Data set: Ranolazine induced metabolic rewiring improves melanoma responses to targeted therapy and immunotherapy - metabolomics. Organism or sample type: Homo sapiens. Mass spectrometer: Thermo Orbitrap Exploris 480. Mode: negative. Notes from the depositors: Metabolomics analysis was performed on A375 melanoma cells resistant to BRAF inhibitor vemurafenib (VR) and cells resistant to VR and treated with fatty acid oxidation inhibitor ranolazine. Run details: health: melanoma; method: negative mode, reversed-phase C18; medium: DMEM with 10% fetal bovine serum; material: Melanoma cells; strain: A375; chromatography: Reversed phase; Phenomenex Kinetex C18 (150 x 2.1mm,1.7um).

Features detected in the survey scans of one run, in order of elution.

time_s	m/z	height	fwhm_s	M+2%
108	281.139	7.0e4	2	-
108	339.145	6.8e4	2	-
108	443.192	6.2e4	2	-
108	429.177	5.9e4	2	-
108	327.109	5.7e4	4	-
108	367.140	5.3e4	2	-
108	415.161	5.3e4	2	-
108	383.134	5.1e4	1	-
108	168.989	4.9e5	2	-
108	353.049	3.1e5	1	-
108	212.979	2.4e5	2	-
108	231.124	1.9e5	2	-
108	277.156	1.9e5	1	-
108	371.171	1.6e5	3	-
108	273.171	1.3e5	2	-
108	413.182	8.6e4	2	-
108	153.092	6.9e4	7	-
108	799.452	6.2e4	1	-
108	213.015	5.8e4	2	-
108	459.187	5.6e4	2	-
108	191.071	5.4e4	1	-
108	251.969	5.1e5	2	-
108	287.150	4.5e5	2	-
108	213.113	3.6e5	2	-
108	275.150	3.4e5	2	-
108	217.108	3.3e5	3	-
108	255.124	3.2e5	3	-
108	271.155	2.9e5	2	-
108	252.967	2.8e5	2	-
108	313.166	2.0e5	3	-
108	347.135	1.6e5	2	-
108	228.913	1.4e5	1	-
108	931.877	1.2e5	1	-
108	274.048	7.8e4	1	-
108	353.161	7.5e4	2	-
108	443.229	7.0e4	4	-
108	333.092	6.9e4	1	-
108	427.197	6.4e4	3	-
108	205.072	6.4e4	2	-
108	455.192	6.0e4	2	-
108	459.224	6.0e4	2	-
108	249.032	5.5e4	1	-
108	309.135	5.3e4	2	-
108	425.182	5.1e4	2	-
108	503.250	5.1e4	2	-
108	473.239	5.1e4	2	-
108	243.124	6.3e5	2	-
108	243.160	2.3e5	2	-
108	127.040	2.3e5	13	-
108	183.103	2.1e5	4	-
108	931.711	2.0e5	2	-
108	333.119	2.0e5	3	-
108	269.140	1.9e5	3	-
108	263.114	1.5e5	2	-
108	231.087	1.4e5	4	-
108	145.051	1.1e5	5	-
108	277.129	1.0e5	4	-
108	325.166	9.8e4	4	-
108	287.187	8.4e4	2	-
108	131.035	8.3e4	18	-
108	401.088	8.2e4	1	-
108	165.056	7.9e4	3	-
108	399.166	7.6e4	2	-
108	252.471	7.5e4	1	-
108	305.080	7.1e4	1	-
108	391.161	7.0e4	11	-
108	531.245	6.9e4	2	-
108	83.050	6.8e4	4	-
108	399.202	6.7e4	3	-
108	471.224	6.6e4	2	-
108	461.167	6.1e4	1	-
108	203.092	6.0e4	5	-
108	457.208	5.8e4	3	-
108	473.203	5.7e4	2	-
108	517.229	5.7e4	1	-
108	475.219	5.7e4	2	-
108	122.025	5.5e4	8	-
108	461.239	5.1e4	3	-
108	487.219	5.0e4	3	-
109	173.118	5.1e5	2	-
109	269.103	3.1e5	2	-
109	214.145	2.3e5	2	-
109	315.109	2.1e5	2	-
109	240.914	2.1e5	1	-
109	329.124	1.8e5	6	-
109	285.171	1.6e5	3	-
109	244.985	1.4e5	2	-
109	113.024	1.3e5	22	-
109	224.057	1.1e5	1	-
109	193.090	1.1e5	3	-
109	242.911	1.1e5	2	-
109	197.020	8.9e4	1	-
109	350.109	8.2e4	2	-
109	179.071	5.5e4	5	-
109	441.213	5.4e4	2	-
109	203.129	5.0e4	4	-
109	89.024	7.2e5	23	-
109	417.213	2.2e5	2	-
109	289.166	1.4e5	3	-
109	99.009	1.2e5	13	-
109	183.066	7.6e4	7	-
109	209.112	7.1e4	5	-
109	183.139	6.3e4	4	-
109	217.072	5.8e4	5	-
109	408.151	5.2e4	1	-
109	445.244	5.0e4	1	-
109	201.077	5.8e5	4	-
109	87.009	3.5e5	25	-
109	323.091	1.2e5	2	-
109	159.066	1.1e5	5	-
109	369.192	6.1e4	3	-
109	371.146	5.5e4	1	-
109	230.986	5.3e4	1	-
110	345.156	6.8e5	4	-
110	287.114	4.6e5	3	-
110	301.166	4.3e5	2	-
110	245.139	3.6e5	3	-
110	487.650	2.0e5	2	-
110	497.168	1.4e5	1	-
110	71.014	1.4e5	66	-
110	168.103	1.0e5	2	-
110	291.109	7.3e4	3	-
110	237.077	7.3e4	3	-
110	482.255	6.8e4	2	-
110	241.057	6.6e4	2	-
110	251.096	5.2e4	1	-
110	545.261	5.1e4	2	-
110	229.145	5.5e5	4	-
110	149.061	2.8e5	2	-
110	181.087	1.3e5	4	-
110	267.124	1.3e5	3	-
110	411.188	1.3e5	2	-
110	249.078	1.0e5	1	-
110	321.111	9.5e4	2	-
110	285.126	8.5e4	2	-
110	141.056	7.3e4	8	-
110	163.077	7.2e4	3	-
110	301.202	5.7e4	2	-
110	131.071	5.5e4	3	-
110	115.077	5.0e5	3	-
110	101.024	4.3e5	17	-
110	500.658	2.6e5	2	-
110	261.098	1.4e5	6	-
110	235.101	1.3e5	4	-
110	524.658	8.6e4	2	-
110	297.171	6.9e4	5	-
110	349.151	6.4e4	3	-
110	187.134	6.8e5	2	-
110	228.161	5.8e5	2	-
110	87.009	4.4e5	4	-
110	375.166	4.3e5	4	-
110	285.134	2.4e5	10	-
110	155.071	2.0e5	11	-
110	513.665	1.8e5	2	-
110	279.127	1.8e5	3	-
110	363.061	1.7e5	3	-
110	247.119	1.6e5	4	-
110	161.064	1.5e5	4	-
110	392.156	1.3e5	2	-
110	391.197	1.3e5	7	-
110	103.015	1.2e5	52	-
110	221.085	1.1e5	2	-
110	247.082	1.1e5	4	-
110	197.118	9.5e4	12	-
110	301.121	8.4e4	1	-
110	348.130	7.6e4	2	-
110	343.213	6.7e4	4	-
110	406.172	6.5e4	3	-
110	151.040	6.3e4	13	-
110	143.035	5.5e4	6	-
110	141.092	5.5e4	1	-
110	225.150	5.3e4	2	-
111	175.080	6.9e5	4	-
111	287.080	6.5e5	5	-
111	185.082	5.1e5	3	-
111	227.129	4.4e5	4	-
111	389.182	3.6e5	3	-
111	157.069	3.4e5	4	-
111	525.665	3.1e5	2	-
111	300.044	3.0e5	4	-
111	303.145	2.9e5	5	-
111	267.073	2.7e5	6	-
111	305.124	2.5e5	3	-
111	343.176	2.3e5	5	-
111	377.022	2.2e5	5	-
111	367.032	2.2e5	4	-
111	283.155	1.8e5	5	-
111	225.113	1.6e5	5	-
111	272.122	1.2e5	3	-
111	512.657	1.1e5	2	-
111	319.176	1.1e5	11	-
111	537.666	1.0e5	1	-
111	223.101	9.4e4	4	-
111	413.193	7.5e4	1	-
111	445.138	7.0e4	5	-
111	169.051	7.0e4	6	-
111	209.082	7.0e4	4	-
111	373.223	6.9e4	3	-
111	334.114	6.8e4	2	-
111	257.176	5.8e4	3	-
111	289.093	5.7e4	5	-
111	73.030	2.2e5	25	-
111	287.087	1.5e5	6	-
111	275.114	1.5e5	6	-
111	255.160	1.1e5	5	-
111	177.095	1.0e5	4	-
111	436.928	7.9e4	6	-
111	276.054	7.8e4	7	-
111	435.019	7.5e4	3	-
111	74.991	7.4e4	4	-
111	379.153	6.7e4	2	-
111	169.123	6.3e4	5	-
111	342.200	5.4e4	2	-
111	501.665	5.6e5	2	-
111	315.181	4.6e5	2	-
111	93.001	2.8e5	5	-
111	362.970	2.3e5	2	-
111	307.065	2.0e5	6	-
111	318.980	1.9e5	1	-
111	145.963	1.8e5	30	-
111	194.989	1.8e5	8	-
111	344.979	1.8e5	6	-
111	303.109	1.8e5	5	-
111	538.673	1.8e5	2	-
111	307.095	1.7e5	2	-
111	365.137	1.6e5	2	-
111	249.153	1.4e5	2	-
111	281.139	1.2e5	2	-
111	258.106	9.8e4	3	-
111	222.067	8.7e4	4	-
111	325.148	8.2e4	2	-
111	269.212	6.5e4	6	-
111	137.061	6.5e4	3	-
111	139.076	6.4e4	6	-
111	370.956	6.0e4	6	-
111	221.067	7.3e5	6	-
111	241.108	5.7e5	3	-
111	387.202	5.4e5	2	-
111	319.140	3.9e5	4	-
111	431.229	3.9e5	3	-
111	305.161	3.3e5	5	-
111	195.103	2.3e5	3	-
111	377.182	1.7e5	3	-
111	381.048	1.4e5	6	-
111	363.166	1.3e5	5	-
111	167.071	1.1e5	11	-
111	242.074	8.2e4	5	-
111	480.954	7.8e4	5	-
111	457.056	7.7e4	5	-
111	113.989	6.2e4	4	-
111	339.003	5.4e4	5	-
112	286.087	7.1e5	5	-
112	300.098	6.4e5	6	-
112	301.096	5.9e5	5	-
112	259.155	3.3e5	4	-
112	321.081	2.8e5	6	-
112	248.961	1.8e5	7	-
112	447.134	1.8e5	2	-
112	302.073	1.6e5	7	-
112	291.145	1.4e5	3	-
112	180.973	1.3e5	7	-
112	318.164	1.0e5	4	-
112	450.198	1.0e5	2	-
112	389.145	8.4e4	5	-
112	297.098	8.1e4	3	-
112	377.076	8.1e4	4	-
112	504.915	7.3e4	6	-
112	293.080	6.5e4	3	-
112	353.032	5.7e4	4	-
112	122.025	5.3e4	6	-
112	142.020	2.9e5	12	-
112	199.170	1.1e5	13	-
112	128.035	9.4e4	56	-
112	403.084	6.3e4	5	-
112	426.982	5.7e4	2	-
112	223.064	5.2e4	3	-
112	106.041	5.5e5	1	-
112	281.088	1.2e5	5	-
112	242.078	1.1e5	5	-
112	389.068	9.2e4	5	-
112	466.939	9.0e4	8	-
112	353.137	6.4e4	2	-
112	572.903	5.7e4	2	-
112	172.958	5.2e4	4	-
113	121.030	6.7e5	7	-
113	243.160	4.8e5	2	-
113	333.156	3.3e5	5	-
113	343.140	3.1e5	6	-
113	262.976	2.6e5	9	-
113	330.964	2.1e5	7	-
113	209.004	2.1e5	7	-
113	375.202	1.7e5	10	-
113	398.951	1.3e5	6	-
113	389.218	1.1e5	11	-
113	403.161	1.0e5	6	-
113	339.164	7.6e4	4	-
113	438.944	7.2e4	3	-
113	375.130	6.9e4	2	-
113	153.056	6.8e4	9	-
113	142.975	6.2e4	4	-
113	375.053	5.9e4	4	-
113	185.118	6.7e5	2	-
113	317.161	6.4e5	4	-
113	412.967	4.4e5	2	-
113	368.977	2.7e5	1	-
113	357.156	2.2e5	10	-
113	276.992	1.9e5	7	-
113	297.065	1.4e5	8	-
113	381.102	1.2e5	3	-
113	327.164	1.1e5	3	-
113	515.679	1.0e5	3	-
113	305.023	8.9e4	8	-
113	302.969	8.4e4	8	-
113	407.192	7.3e4	4	-
113	302.099	6.7e4	4	-
113	149.061	6.6e4	3	-
113	209.103	6.4e4	3	-
113	306.164	6.2e4	2	-
113	443.040	6.1e4	5	-
113	354.925	5.8e4	7	-
113	503.250	5.7e4	5	-
113	415.161	5.4e4	5	-
113	402.185	5.2e4	4	-
113	277.051	3.0e5	7	-
113	239.068	1.7e5	2	-
113	316.948	1.2e5	6	-
113	303.181	1.2e5	6	-
113	358.995	9.3e4	7	-
113	307.140	9.1e4	3	-
113	134.047	7.3e4	3	-
113	288.953	6.8e4	8	-
113	349.187	5.8e4	4	-
113	447.187	5.1e4	3	-
113	184.916	4.9e4	3	-
113	129.976	3.0e5	8	-
113	171.139	2.5e5	21	-
113	295.119	2.4e5	4	-
113	317.197	1.7e5	3	-
113	146.025	1.5e5	5	-
113	168.003	9.7e4	9	-
113	363.203	9.6e4	7	-
113	143.021	7.4e4	7	-
113	489.234	5.8e4	2	-
113	376.206	5.6e4	2	-
114	215.092	7.1e5	2	-
114	129.092	5.3e5	3	-
114	241.145	3.2e5	4	-
114	284.122	1.0e5	3	-
114	195.066	7.9e4	5	-
114	433.244	7.4e4	8	-
114	335.171	7.0e4	8	-
114	421.208	7.0e4	5	-
114	209.118	6.6e4	2	-
114	355.140	6.5e4	8	-
114	284.103	6.2e4	2	-
114	162.020	5.1e4	2	-
114	327.145	2.7e5	6	-
114	253.108	2.6e5	4	-
114	102.957	2.1e5	11	-
114	135.045	1.4e5	6	-
114	321.156	1.3e5	4	-
114	304.213	9.8e4	2	-
114	534.926	6.4e4	4	-
114	313.129	4.8e5	4	-
114	182.989	2.1e5	6	-
114	297.134	2.0e5	4	-
114	290.197	1.1e5	2	-
114	339.145	1.1e5	6	-
114	341.179	1.0e5	4	-
114	111.045	8.2e4	11	-
114	349.142	8.1e4	3	-
114	281.249	6.4e4	5	-
114	295.137	6.1e4	1	-
114	286.202	5.9e4	2	-
114	299.113	3.4e5	3	-
114	225.077	1.1e5	4	-
114	293.015	7.2e4	6	-
114	179.056	6.3e4	9	-
115	283.119	6.7e5	4	-
115	373.187	4.0e5	8	-
115	99.045	2.2e5	10	-
115	387.166	2.2e5	7	-
115	431.192	1.7e5	6	-
115	417.177	1.6e5	5	-
115	445.208	1.4e5	7	-
115	283.137	1.3e5	1	-
115	213.056	1.3e5	2	-
115	313.115	1.2e5	8	-
115	369.155	1.1e5	5	-
115	403.234	1.1e5	4	-
115	235.098	1.0e5	2	-
115	205.107	9.7e4	7	-
115	341.124	8.6e4	3	-
115	225.062	7.5e4	3	-
115	490.900	7.2e4	4	-
115	151.076	7.1e4	6	-
115	97.030	6.7e4	9	-
115	83.050	5.6e4	4	-
115	239.095	5.5e4	2	-
115	309.134	5.4e4	2	-
